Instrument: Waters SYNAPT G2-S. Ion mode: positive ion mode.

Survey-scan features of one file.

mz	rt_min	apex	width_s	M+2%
153.912	1.45	6.7e2	33	-
287.021	1.45	6.1e2	32	-
169.907	1.45	3.8e2	32	-
154.967	1.45	3.3e2	20	-
148.040	1.51	1.4e3	16	-
268.910	1.51	1.3e3	23	-
167.918	1.51	7.7e2	28	-
110.061	1.57	1.4e3	23	-
151.923	1.57	9.2e2	20	-
130.967	1.57	8.7e2	25	-
112.956	1.57	8.4e2	45	-
245.895	1.57	8.1e2	20	-
208.944	1.57	7.9e2	20	-
192.949	1.57	7.4e2	23	-
159.957	1.57	6.4e2	36	-
181.933	1.57	6.2e2	15	-
144.992	1.57	6.1e2	33	-
100.958	1.57	5.7e2	36	-
193.931	1.57	5.5e2	40	-
164.987	1.57	4.6e2	28	-
191.941	1.65	1.1e3	23	-
126.972	1.65	6.7e2	41	-
218.929	1.65	6.1e2	23	-
114.972	1.65	5.2e2	15	-
172.977	1.65	4.9e2	15	-
117.936	1.65	4.9e2	36	-
151.076	1.70	1.8e3	45	-
226.069	1.70	1.4e3	35	-
115.966	1.70	7.1e2	48	-
253.068	1.78	1.6e3	29	-
159.030	1.84	1.1e3	29	-
222.075	1.84	7.1e2	25	-
119.036	1.92	1.6e3	20	-
229.069	1.92	1.5e3	40	-
241.069	1.92	1.3e3	17	-
413.106	1.92	1.2e3	20	-
191.070	1.92	1.1e3	17	-
186.021	1.92	1.0e3	32	-
183.114	1.98	1.8e3	20	-
297.093	1.98	1.7e3	25	-
283.076	1.98	1.5e3	29	-
407.096	1.98	1.4e3	41	-
439.123	1.98	1.1e3	69	-
211.145	1.98	9.9e2	29	-
325.087	1.98	9.5e2	32	-
316.083	2.04	1.6e3	32	-
273.094	2.04	1.6e3	45	-
193.050	2.04	1.2e3	45	-
443.153	2.04	1.2e3	62	-
441.140	2.12	1.5e3	54	-
153.055	2.12	1.5e3	42	-
211.095	2.12	1.1e3	54	-
128.063	2.12	1.0e3	29	-
269.099	2.12	9.2e2	29	-
125.061	2.12	9.1e2	65	-
189.091	2.18	1.7e3	20	-
359.132	2.18	1.6e3	45	-
181.086	2.18	1.6e3	36	-
133.066	2.18	1.4e3	57	-
205.123	2.18	1.3e3	29	-
251.089	2.18	1.2e3	33	-
415.157	2.18	1.1e3	37	-
223.133	2.18	7.2e2	50	-
193.086	2.18	6.8e2	57	-
161.061	2.26	1.7e3	42	-
343.137	2.26	1.5e3	29	-
121.066	2.26	1.3e3	46	-
255.121	2.26	1.3e3	40	-
147.117	2.26	1.2e3	42	-
175.113	2.26	1.1e3	32	-
305.097	2.26	8.8e2	29	-
351.142	2.26	8.1e2	20	-
295.152	2.32	1.5e3	24	-
234.077	2.32	7.3e2	25	-
229.106	2.40	1.8e3	20	-
371.131	2.40	1.7e3	29	-
137.097	2.40	1.4e3	45	-
253.106	2.40	1.4e3	29	-
209.155	2.40	1.0e3	32	-
325.163	2.40	8.7e2	52	-
209.080	2.46	1.5e3	37	-
353.158	2.46	1.4e3	40	-
311.183	2.46	1.1e3	57	-
417.172	2.52	1.7e3	24	-
453.173	2.52	1.1e3	25	-
235.133	2.52	9.6e2	53	-
123.118	2.52	9.6e2	32	-
487.214	2.52	9.4e2	20	-
151.113	2.52	8.7e2	77	-
109.102	2.52	8.1e2	70	-
291.121	2.60	1.5e3	24	-
342.194	2.60	1.4e3	25	-
261.072	2.60	1.4e3	24	-
297.131	2.60	6.6e2	37	-
413.181	2.60	6.6e2	33	-
346.133	2.66	1.5e3	25	-
251.127	2.74	1.7e3	33	-
175.075	2.74	9.2e2	28	-
113.941	2.74	7.5e2	45	-
414.270	2.74	7.3e2	61	-
307.151	2.74	6.3e2	45	-
445.169	2.80	1.3e3	37	-
124.008	2.80	5.9e2	40	-
157.102	2.80	5.3e2	93	-
191.070	2.88	1.3e3	32	-
281.137	2.94	1.8e3	17	-
430.057	3.00	8.6e2	17	-
451.158	3.00	8.5e2	49	-
203.179	3.00	7.2e2	40	-
471.187	3.08	8.1e2	37	-
467.152	3.08	7.6e2	32	-
421.112	3.08	5.4e2	25	-
455.192	3.08	4.9e2	28	-
263.088	3.13	1.8e3	28	-
295.189	3.13	1.7e3	25	-
201.126	3.13	1.3e3	28	-
399.166	3.13	1.2e3	28	-
421.150	3.13	1.0e3	33	-
411.166	3.13	8.1e2	21	-
231.099	3.13	6.9e2	36	-
297.168	3.13	6.1e2	32	-
219.176	3.13	5.3e2	70	-
125.097	3.13	3.9e2	48	-
319.133	3.21	1.7e3	21	-
187.112	3.21	1.4e3	20	-
374.254	3.21	1.4e3	48	-
465.171	3.21	1.3e3	57	-
313.115	3.21	1.0e3	32	-
219.138	3.21	9.1e2	53	-
131.050	3.21	4.0e2	28	-
203.143	3.21	3.7e2	45	-
132.082	3.27	1.6e3	25	-
136.932	3.27	1.3e3	81	-
337.164	3.27	1.0e3	60	-
235.092	3.27	6.1e2	33	-
199.149	3.27	5.1e2	23	-
341.032	3.27	4.5e2	33	-
203.107	3.27	4.1e2	52	-
221.154	3.27	3.9e2	23	-
409.146	3.35	1.2e3	81	-
303.074	3.35	5.9e2	65	-
207.067	3.35	5.0e2	28	-
293.172	3.35	5.0e2	25	-
220.112	3.35	3.9e2	56	-
445.147	3.35	3.4e2	41	-
247.099	3.41	1.5e3	45	-
175.149	3.41	1.3e3	25	-
233.153	3.41	1.1e3	48	-
171.150	3.41	7.0e2	161	-
207.112	3.41	6.6e2	32	-
269.910	3.41	5.8e2	65	-
219.062	3.41	4.4e2	32	-
103.957	3.41	3.4e2	43	-
210.937	3.41	3.3e2	20	-
129.071	3.41	2.8e2	36	-
209.079	3.47	1.3e3	15	-
239.127	3.47	1.2e3	36	-
237.043	3.47	1.2e3	23	-
229.142	3.47	1.1e3	28	-
469.179	3.47	8.2e2	23	-
192.930	3.47	4.4e2	36	-
129.067	3.55	1.5e3	21	-
153.128	3.55	6.8e2	36	-
309.938	3.55	6.6e2	45	-
424.168	3.55	6.5e2	53	-
239.092	3.55	6.2e2	25	-
305.138	3.55	5.7e2	35	-
389.119	3.55	5.5e2	48	-
181.123	3.55	5.4e2	28	-
275.128	3.55	4.7e2	45	-
150.914	3.55	4.3e2	25	-
195.088	3.55	4.2e2	145	-
282.223	3.55	4.0e2	80	-
177.959	3.55	3.9e2	60	-
349.091	3.60	1.2e3	23	-
149.908	3.60	4.8e2	157	-
499.117	3.68	1.8e3	28	-
485.152	3.68	1.6e3	40	-
165.055	3.68	1.6e3	28	-
231.102	3.68	1.5e3	25	-
505.129	3.68	1.3e3	20	-
153.055	3.68	8.5e2	21	-
221.118	3.68	8.2e2	25	-
261.111	3.68	7.9e2	33	-
214.918	3.68	4.1e2	43	-
291.157	3.68	3.1e2	23	-
116.952	3.68	3.0e2	36	-
141.959	3.74	9.0e2	48	-
214.987	3.74	5.5e2	28	-
170.996	3.74	5.1e2	52	-
386.145	3.74	4.8e2	33	-
211.061	3.74	4.0e2	45	-
138.056	3.74	2.9e2	36	-
189.092	3.82	1.7e3	23	-
421.112	3.82	9.5e2	15	-
241.055	3.82	8.5e2	23	-
413.213	3.82	7.9e2	15	-
273.111	3.82	7.2e2	32	-
102.014	3.82	4.7e2	177	-
501.259	3.82	4.0e2	25	-
